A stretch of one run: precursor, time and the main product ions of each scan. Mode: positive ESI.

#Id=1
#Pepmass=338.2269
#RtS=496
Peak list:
95.084|28
97.051|27
99.871|37
100.078|51
107.085|58
109.105|47
111.116|29
114.094|50
125.094|37
135.006|40
135.116|100
139.111|35
142.121|41
144.047|30
149.131|27
156.133|28
156.173|32
163.140|31
170.160|31
183.096|28
184.896|29
200.864|40
254.281|39
256.270|40
303.210|28
304.143|38
321.332|39
326.141|33

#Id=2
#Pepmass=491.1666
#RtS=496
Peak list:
164.849|66
175.092|50
187.062|61
190.868|50
226.947|67
242.848|47
265.258|72
270.247|48
270.810|64
313.965|66
325.218|59
336.725|77
342.318|56
357.142|50
375.162|63
375.223|47
377.042|66
379.202|55
381.207|58
388.238|61
398.128|81
443.211|72
447.314|77
473.131|75
476.748|55
488.350|66
489.225|53
489.354|100

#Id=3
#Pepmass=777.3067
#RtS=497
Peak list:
133.061|100
139.941|49
142.097|56
158.981|68
169.121|56
173.079|47
211.214|46
243.944|47
247.156|46
249.106|56
254.107|52
265.962|48
336.922|57
345.177|47
359.025|47
360.953|47
385.232|46
410.240|58
417.186|53
439.089|55
570.715|57
683.006|51
691.856|63
693.478|46
709.377|59
723.880|57
769.604|54
774.000|46

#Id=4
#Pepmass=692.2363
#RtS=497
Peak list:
155.076|28
158.964|36
182.074|66
193.047|41
200.089|26
223.091|40
228.086|45
228.203|30
237.104|26
246.103|40
312.208|27
315.062|31
365.217|31
367.131|41
386.222|26
498.340|52
499.331|32
536.155|26
581.349|44
593.833|28
610.464|34
632.441|100
633.458|29
634.453|34
637.266|39
653.320|76
689.511|64
690.512|57

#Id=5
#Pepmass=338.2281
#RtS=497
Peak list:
95.095|33
97.063|74
100.078|100
100.107|22
100.128|25
105.068|27
106.065|24
107.086|92
109.103|23
111.115|55
114.091|43
114.131|24
121.103|48
123.120|22
124.114|27
128.104|25
133.103|24
135.117|31
136.121|24
137.098|24
149.128|25
160.161|25
164.155|22
177.167|46
199.190|25
296.291|34
296.331|23
321.316|40

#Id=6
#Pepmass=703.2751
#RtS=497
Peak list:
150.918|5
226.950|13
240.234|6
254.074|6
269.865|5
293.067|6
305.159|6
349.124|7
367.138|7
369.127|5
401.285|6
461.250|12
479.263|36
480.271|12
481.262|8
505.523|6
518.313|10
528.676|8
540.308|6
563.401|6
580.251|6
591.387|100
592.397|31
648.709|7
679.445|6
701.334|6
701.452|7
701.547|6

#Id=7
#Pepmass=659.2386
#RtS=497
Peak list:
205.138|25
223.142|94
245.121|24
246.106|19
251.138|28
260.118|26
269.148|100
278.137|25
305.144|33
306.125|27
333.138|47
334.134|47
335.190|23
353.210|37
381.270|32
417.273|60
418.275|21
443.324|34
445.265|30
463.275|30
465.331|21
487.317|25
493.406|27
547.337|52
577.460|38
599.442|85
600.431|30
657.379|21

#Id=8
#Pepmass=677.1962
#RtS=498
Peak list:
100.077|17
111.081|17
114.092|19
128.111|15
135.116|27
142.120|14
149.129|34
193.087|14
212.202|25
223.201|19
233.079|18
237.073|16
239.092|20
240.236|16
251.093|17
279.084|18
303.304|35
304.303|19
321.316|32
322.314|17
338.339|100
339.346|24
566.299|15
617.403|24
618.416|15
619.400|14
674.458|21
675.462|16

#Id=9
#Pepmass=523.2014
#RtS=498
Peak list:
130.160|85
137.105|56
142.069|75
182.894|41
184.891|83
188.101|75
227.060|54
236.921|71
265.155|78
268.305|76
271.909|95
298.348|95
320.884|66
339.185|22
355.256|54
355.418|27
358.212|46
370.203|73
385.202|100
386.199|59
417.269|66
453.288|46
481.363|46
483.207|51
520.261|54
520.561|46
521.302|81
521.397|61

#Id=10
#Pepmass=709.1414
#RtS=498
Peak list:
137.056|20
213.139|23
246.122|20
289.077|22
311.347|27
321.322|21
342.098|20
371.076|21
371.174|58
377.251|28
385.218|24
387.177|25
450.123|26
520.797|22
523.212|21
532.830|23
639.697|21
684.293|22
693.409|21
704.485|21
705.506|100
705.869|25
706.520|33
707.164|49
707.363|22
707.464|29
707.487|39
707.498|42

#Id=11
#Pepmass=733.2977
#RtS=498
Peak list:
107.965|69
154.937|51
158.957|60
175.035|68
184.886|46
200.095|53
226.943|61
235.065|53
267.109|64
276.878|55
305.145|47
327.067|55
331.234|47
394.291|62
399.210|57
428.780|57
521.333|58
572.425|65
577.373|62
593.394|69
602.378|57
619.338|51
673.460|57
706.875|50
730.471|78
730.502|74
731.428|100
731.576|50

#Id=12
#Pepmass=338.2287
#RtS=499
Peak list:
95.087|36
97.065|66
97.102|22
100.078|55
102.091|17
105.070|35
107.086|86
109.099|41
111.080|56
111.116|57
114.090|39
121.102|82
123.119|17
125.097|41
128.107|19
129.129|19
135.117|100
142.120|32
142.137|20
149.132|32
156.136|21
163.148|35
167.140|32
170.152|30
177.162|34
195.180|28
254.284|19
296.322|39

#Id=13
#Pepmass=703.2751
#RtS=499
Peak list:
184.900|8
215.126|9
226.952|18
233.092|7
295.078|8
336.220|7
349.120|10
361.329|7
362.329|11
367.135|23
368.149|8
398.393|7
423.264|7
479.023|9
479.262|56
480.255|12
494.987|8
504.978|7
591.388|100
592.392|35
593.379|9
593.387|11
593.406|16
594.419|11
644.507|7
648.448|7
697.095|10
700.480|7

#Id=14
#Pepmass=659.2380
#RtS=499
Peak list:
139.124|19
205.132|21
223.144|98
224.150|29
251.138|31
252.129|18
269.151|36
306.131|23
306.266|18
331.203|27
333.140|42
335.274|26
353.207|37
366.175|18
375.187|21
381.270|43
382.282|19
386.248|18
417.280|34
444.316|24
465.329|64
487.307|50
547.335|21
577.464|34
578.467|64
599.440|100
600.441|62
657.489|18

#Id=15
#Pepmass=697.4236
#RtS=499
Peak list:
105.030|4
153.058|4
153.991|5
164.069|4
181.043|7
225.070|4
235.061|4
253.069|7
280.874|5
299.998|5
311.288|8
327.316|4
328.336|5
349.140|5
360.325|100
360.743|4
361.330|19
362.336|9
527.305|4
583.244|4
598.269|4
599.238|7
637.298|5
653.318|5
654.318|7
655.317|13
656.324|9
674.470|5

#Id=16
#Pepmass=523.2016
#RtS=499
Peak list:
162.064|70
174.018|61
177.854|57
184.887|45
185.077|55
188.105|59
252.879|82
270.321|86
282.290|75
309.161|100
343.875|45
353.336|38
356.197|62
357.178|43
371.196|38
385.684|39
403.094|64
413.267|45
459.138|55
462.197|64
474.182|89
477.338|41
478.352|50
479.767|57
480.976|45
495.346|68
520.377|59
521.372|62

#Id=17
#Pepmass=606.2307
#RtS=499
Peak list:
108.079|30
122.103|42
148.928|26
158.972|27
172.112|37
199.112|28
203.120|27
217.125|50
227.796|27
230.175|28
234.158|30
258.151|36
276.158|100
277.168|44
293.944|30
294.175|44
322.161|74
323.165|49
364.215|32
364.257|31
395.131|27
409.255|27
420.223|28
434.296|40
495.317|30
537.393|41
603.406|40
603.442|27

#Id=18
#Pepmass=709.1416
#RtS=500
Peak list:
129.987|27
158.013|29
158.967|31
158.990|29
226.953|37
257.776|32
328.091|31
331.115|26
344.152|27
350.808|30
373.175|27
421.252|25
432.072|29
449.239|28
482.275|26
487.212|30
592.427|25
628.602|26
636.220|27
643.379|27
693.332|47
693.347|31
705.522|56
705.829|28
706.506|65
706.977|25
707.174|100
707.479|67

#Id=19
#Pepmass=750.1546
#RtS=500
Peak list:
653.318|3
693.350|15
694.354|7
695.348|8
696.349|3
709.382|100
710.385|41
711.381|43
712.384|17

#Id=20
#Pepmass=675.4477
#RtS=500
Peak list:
123.114|35
135.116|57
173.062|29
191.065|46
193.089|45
209.080|37
212.201|50
219.070|26
219.214|36
221.081|32
237.081|26
239.092|45
279.081|61
297.093|35
303.304|65
321.308|74
321.316|51
322.312|33
338.338|100
338.371|27
339.345|42
353.164|28
506.278|34
565.276|28
617.401|68
619.416|35
672.450|52
673.459|30

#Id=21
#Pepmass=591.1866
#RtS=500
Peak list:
141.058|12
148.995|11
149.061|38
149.153|12
165.055|26
175.040|15
183.069|20
193.051|21
211.057|25
212.066|13
213.073|27
267.126|20
279.154|11
287.088|11
310.303|24
418.018|14
419.239|16
479.264|100
480.248|21
480.281|12
481.267|17
492.236|13
531.357|44
532.382|16
535.335|13
588.498|12
589.399|26
589.417|16

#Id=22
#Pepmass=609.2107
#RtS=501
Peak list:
109.064|42
110.035|55
122.091|49
147.082|46
151.080|46
158.975|44
165.093|45
172.974|42
189.086|47
201.127|41
207.130|52
211.979|47
217.117|54
230.148|42
235.135|49
255.233|58
322.212|42
337.176|40
427.146|42
497.277|43
497.301|40
512.037|49
575.229|51
606.380|43
606.422|100
607.283|67
607.398|76
607.449|71

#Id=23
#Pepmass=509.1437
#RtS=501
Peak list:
107.968|54
129.154|76
137.068|63
147.053|66
157.138|53
172.121|85
172.984|61
177.105|69
181.088|63
258.169|73
325.809|53
348.779|58
357.152|61
371.163|100
372.171|58
373.150|68
376.352|58
379.815|93
382.808|58
388.220|58
425.198|86
443.200|76
467.367|71
471.109|54
505.707|69
506.339|92
507.305|97
507.334|66

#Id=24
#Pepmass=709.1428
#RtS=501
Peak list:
191.133|14
240.053|13
251.197|15
277.169|14
346.193|13
349.243|13
369.901|18
375.333|15
421.251|17
441.292|14
487.184|14
498.300|13
522.289|17
553.040|13
557.378|14
589.411|13
597.353|14
635.988|13
661.373|15
661.460|15
695.368|14
705.508|24
706.507|23
706.971|19
707.171|100
707.464|32
707.512|21
707.595|20

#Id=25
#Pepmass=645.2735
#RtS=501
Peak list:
121.017|66
129.072|57
137.002|56
146.111|83
147.000|46
150.977|47
164.921|48
207.144|56
210.036|56
240.905|57
279.095|73
287.969|71
337.358|48
352.820|47
362.137|56
371.155|100
385.230|57
394.224|52
400.181|57
442.304|51
448.247|52
585.388|57
603.390|47
641.925|51
641.970|49
642.416|54
642.945|66
643.476|83

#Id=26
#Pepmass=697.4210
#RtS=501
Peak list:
107.967|23
110.118|25
135.000|23
158.962|25
179.074|27
217.174|27
250.961|26
253.065|36
254.083|33
304.138|25
311.296|100
331.136|23
341.234|24
359.040|27
360.325|53
479.283|23
583.218|25
591.433|24
637.295|26
638.281|49
639.289|35
640.304|23
653.317|62
654.317|43
655.317|77
656.299|26
656.333|30
693.483|24

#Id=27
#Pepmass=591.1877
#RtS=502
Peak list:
95.086|18
95.100|18
151.077|18
167.067|18
171.832|20
175.036|21
185.080|20
193.048|28
195.063|24
195.085|20
211.059|42
213.074|64
254.799|28
309.131|29
336.876|20
367.125|27
369.085|18
369.143|26
419.248|20
423.199|24
479.258|100
480.262|44
481.276|47
531.378|28
533.385|27
535.322|47
589.399|27
589.420|27

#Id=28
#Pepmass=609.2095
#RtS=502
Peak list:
127.045|39
147.118|47
149.095|38
160.958|49
161.098|39
163.921|37
173.107|46
176.113|57
178.999|36
189.932|39
211.174|39
235.138|50
245.124|43
255.222|78
268.005|42
276.148|50
277.172|43
283.265|41
304.161|50
317.250|38
322.163|76
336.182|37
369.198|88
434.280|38
442.236|57
494.300|37
606.422|79
607.427|100

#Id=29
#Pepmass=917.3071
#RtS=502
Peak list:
107.051|14
149.058|16
150.066|10
163.110|26
219.173|17
267.119|10
365.201|11
415.173|90
416.179|37
417.188|15
471.235|76
472.238|30
473.243|13
527.301|100
528.299|25
563.230|37
564.224|11
581.239|27
583.357|10
619.281|13
620.297|15
640.422|16
675.351|12
675.364|22
676.353|11
731.405|12
732.420|16
843.523|10

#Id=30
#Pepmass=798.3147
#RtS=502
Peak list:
131.163|30
167.036|40
237.092|38
243.954|39
245.111|43
259.918|29
283.085|35
367.178|31
389.853|36
406.131|36
433.163|32
462.206|48
574.335|64
575.352|83
576.357|40
656.398|31
657.408|33
686.461|84
686.539|29
687.461|100
688.459|29
690.414|36
730.451|34
739.472|32
755.357|45
760.984|38
795.536|83
796.541|73

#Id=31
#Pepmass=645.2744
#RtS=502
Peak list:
120.992|55
134.979|49
173.133|53
175.947|55
178.081|54
216.087|51
223.106|62
235.056|48
256.129|49
256.237|53
280.149|100
283.192|59
288.691|73
291.121|61
292.158|53
360.324|48
376.320|48
391.316|49
449.258|52
464.397|91
522.893|61
561.364|49
579.206|55
595.446|67
610.371|58
615.071|62
626.347|54
642.924|93

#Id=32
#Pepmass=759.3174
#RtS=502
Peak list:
112.052|39
134.877|38
137.063|39
203.085|41
204.141|43
237.112|49
243.118|66
293.175|52
320.143|70
335.220|68
344.184|38
361.231|44
372.703|41
376.838|39
377.193|48
406.187|45
535.322|47
535.328|52
536.325|62
592.880|47
597.940|40
647.450|100
648.441|74
648.536|40
675.484|42
755.544|38
757.050|77
757.522|41

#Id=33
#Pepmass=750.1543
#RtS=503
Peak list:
387.208|4
631.430|4
653.317|6
655.312|3
693.347|23
694.352|11
695.347|12
696.346|3
709.378|100
710.381|48
711.377|56
712.382|22
713.383|3

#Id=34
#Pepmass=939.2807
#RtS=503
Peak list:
171.052|23
178.804|16
203.143|15
219.169|84
219.222|16
220.179|30
237.073|14
301.176|19
328.150|14
373.214|20
471.262|15
529.320|19
584.368|31
631.391|25
632.418|15
639.436|33
658.001|15
661.413|100
662.402|48
703.481|20
719.465|18
757.921|16
777.031|18
800.243|17
828.487|14
879.307|18
932.915|15
937.596|25

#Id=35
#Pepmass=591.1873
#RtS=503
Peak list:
112.881|23
123.081|33
138.064|23
139.073|34
149.057|35
153.055|32
167.067|42
176.055|26
193.052|58
195.063|62
211.058|93
213.074|92
214.077|50
229.070|32
282.284|25
335.215|31
407.214|24
414.163|29
420.223|36
479.257|79
480.255|63
481.274|100
482.282|30
483.301|44
535.321|29
589.394|27
589.400|31
589.436|25

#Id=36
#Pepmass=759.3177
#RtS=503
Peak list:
152.104|18
200.946|17
208.116|20
210.179|18
226.954|31
236.057|20
243.928|26
278.133|20
293.167|21
295.114|17
335.134|16
337.163|17
374.233|17
395.218|18
423.195|26
428.247|18
447.891|17
530.275|27
535.327|37
537.326|23
604.282|19
647.446|100
648.437|18
649.401|19
649.465|22
652.164|16
756.530|45
757.521|30

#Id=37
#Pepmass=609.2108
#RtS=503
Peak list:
100.990|27
138.130|26
158.107|23
167.049|23
171.117|24
175.097|24
176.110|29
179.073|23
186.100|26
190.126|39
200.117|29
215.064|26
224.947|25
226.954|24
235.133|31
276.156|29
277.166|33
283.269|41
304.146|24
310.309|42
322.096|26
322.163|100
323.171|34
424.757|23
434.291|34
494.338|32
606.904|27
607.375|49

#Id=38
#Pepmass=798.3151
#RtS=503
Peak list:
122.021|19
167.064|21
199.096|20
226.124|19
237.140|20
301.217|20
320.871|22
326.904|19
329.236|18
369.187|18
444.196|26
456.198|21
462.215|51
500.255|27
574.323|25
590.729|20
631.396|25
635.363|18
656.416|19
685.734|19
686.457|100
687.461|56
689.467|18
716.445|33
739.909|23
795.397|18
795.528|32
796.540|24

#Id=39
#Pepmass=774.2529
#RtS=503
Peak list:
216.918|30
221.080|29
231.103|67
242.145|28
249.110|43
254.104|32
277.105|85
288.159|67
289.149|28
295.118|75
314.125|28
328.157|28
334.164|81
336.144|29
441.288|55
487.239|28
490.241|32
602.364|63
603.365|28
660.360|40
662.363|29
703.517|41
712.461|29
714.480|100
715.482|41
718.446|38
771.445|32
772.503|70

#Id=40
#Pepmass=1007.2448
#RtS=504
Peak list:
123.043|19
129.991|20
208.920|19
227.954|25
243.940|20
284.825|23
303.113|21
320.868|19
341.089|21
351.112|20
360.333|20
375.941|23
388.858|22
395.852|21
430.915|21
449.915|20
462.340|20
527.832|21
589.486|22
590.525|22
723.859|22
759.615|23
939.593|100
940.598|79
941.574|22
941.619|29
1004.276|20
1005.728|29

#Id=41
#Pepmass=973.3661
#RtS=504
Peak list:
226.945|34
259.093|21
261.110|51
277.102|27
287.098|21
288.167|22
305.100|29
314.176|22
316.095|24
323.120|22
331.182|22
333.094|57
351.107|100
362.925|36
430.906|28
520.242|22
689.422|32
690.403|22
709.372|22
801.535|41
802.590|30
802.705|22
913.668|41
914.654|33
970.653|28
970.724|91
971.048|24
971.711|74

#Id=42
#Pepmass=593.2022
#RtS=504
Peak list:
121.062|14
139.077|32
149.059|12
167.069|40
171.066|16
177.053|20
178.057|27
185.076|27
193.052|17
195.064|54
213.074|100
214.079|18
267.130|11
269.134|16
305.165|27
367.129|14
371.160|11
421.252|39
422.260|14
479.263|21
480.260|15
481.274|37
482.273|12
531.355|12
532.350|12
533.379|60
534.379|35
591.375|74

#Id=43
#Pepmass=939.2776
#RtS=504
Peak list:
219.171|82
226.948|100
242.020|36
243.938|36
281.145|33
285.144|37
302.780|41
346.168|36
357.164|37
371.154|47
391.196|34
395.895|38
396.921|34
418.940|35
424.322|39
435.879|42
449.218|34
524.836|34
526.981|36
527.292|35
564.242|38
631.375|40
634.805|38
641.139|34
701.431|42
786.557|34
831.582|38
937.612|34

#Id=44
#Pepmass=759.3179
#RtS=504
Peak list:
107.964|20
137.060|22
205.077|19
209.090|20
216.918|24
247.879|18
265.111|20
290.126|19
293.055|18
293.170|22
311.086|25
320.153|22
336.020|19
423.197|26
530.061|18
535.324|45
593.394|19
647.247|20
647.445|100
648.449|58
649.446|30
698.386|24
715.384|23
724.495|19
755.445|19
757.021|21
757.480|37
757.523|34

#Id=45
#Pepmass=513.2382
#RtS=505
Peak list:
107.073|60
107.969|60
137.139|66
172.113|100
175.965|53
176.935|79
184.887|87
195.137|55
199.012|61
200.852|69
226.954|86
227.023|69
241.154|63
244.839|60
268.023|58
283.255|56
285.877|84
290.801|66
311.118|60
329.207|71
335.210|73
345.232|71
379.402|82
381.806|87
494.563|60
498.039|58
510.306|63
510.369|71

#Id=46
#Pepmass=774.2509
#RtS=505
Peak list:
145.066|21
158.970|36
213.094|23
231.103|41
249.113|32
262.209|22
270.148|22
277.102|21
288.158|72
295.113|43
334.163|100
335.179|20
337.124|23
356.156|23
374.162|49
430.218|27
434.322|21
490.246|39
491.220|22
522.086|21
600.347|28
602.358|37
654.473|39
712.464|45
712.476|23
714.482|57
716.496|34
772.489|78

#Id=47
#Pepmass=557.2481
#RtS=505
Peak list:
128.943|52
135.001|73
138.101|62
146.029|74
158.099|56
161.136|85
165.043|51
184.887|70
200.858|51
223.105|60
264.917|51
311.293|60
376.272|52
385.181|51
497.227|58
498.372|58
532.841|73
536.689|59
541.235|66
553.266|81
553.870|64
554.259|58
554.325|55
554.362|100
554.596|60
554.850|56
554.990|77
555.341|58

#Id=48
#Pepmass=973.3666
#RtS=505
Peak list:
149.087|29
152.917|29
213.092|41
217.108|37
226.952|33
253.146|31
259.094|38
282.699|25
287.085|30
289.102|36
305.094|50
323.109|38
333.096|61
334.125|29
344.187|26
349.152|30
351.105|100
360.134|25
430.909|39
621.864|26
689.427|48
801.533|58
859.595|25
913.667|42
914.668|66
970.727|57
971.669|52
971.726|30

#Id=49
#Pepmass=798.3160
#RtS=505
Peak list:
134.101|23
161.028|20
214.938|22
226.950|35
242.922|20
307.149|25
320.854|20
362.949|21
373.175|19
413.276|20
429.281|20
435.800|20
447.120|23
459.250|25
459.340|20
500.280|21
519.306|20
524.950|29
574.332|48
575.336|27
612.397|21
686.464|100
687.461|44
687.525|25
688.488|52
785.302|29
795.550|55
796.555|57

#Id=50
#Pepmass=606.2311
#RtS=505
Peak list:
135.085|10
158.108|11
163.075|11
175.110|16
176.110|16
192.063|23
207.136|19
216.066|10
217.120|16
230.154|15
252.156|18
258.149|11
262.137|12
276.158|33
277.156|17
280.156|21
304.152|20
322.161|100
323.164|19
357.145|12
388.291|12
434.280|12
435.288|12
451.249|12
538.378|12
546.401|14
603.400|11
603.448|15

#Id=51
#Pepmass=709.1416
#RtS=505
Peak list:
98.922|31
108.080|46
158.961|53
176.107|31
184.888|59
196.990|31
216.918|40
226.953|40
243.002|32
307.983|37
357.156|37
382.303|35
406.133|33
408.153|32
454.328|34
551.975|34
584.335|32
602.399|49
643.394|34
654.335|33
666.328|35
694.362|33
699.072|38
705.498|42
706.966|60
707.205|34
707.470|100
707.522|40

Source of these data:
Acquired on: maXis
Run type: standard
Extract: methanol
Method: Bruker maXis qTOF, C18, positive ESI, data-dependent MS/MS
Material: 8,8-Dimethyl-10H-pyrano[2,3-f]chromen-2,9-dione
Study: Pretwick Phytochemical Library (NIH)
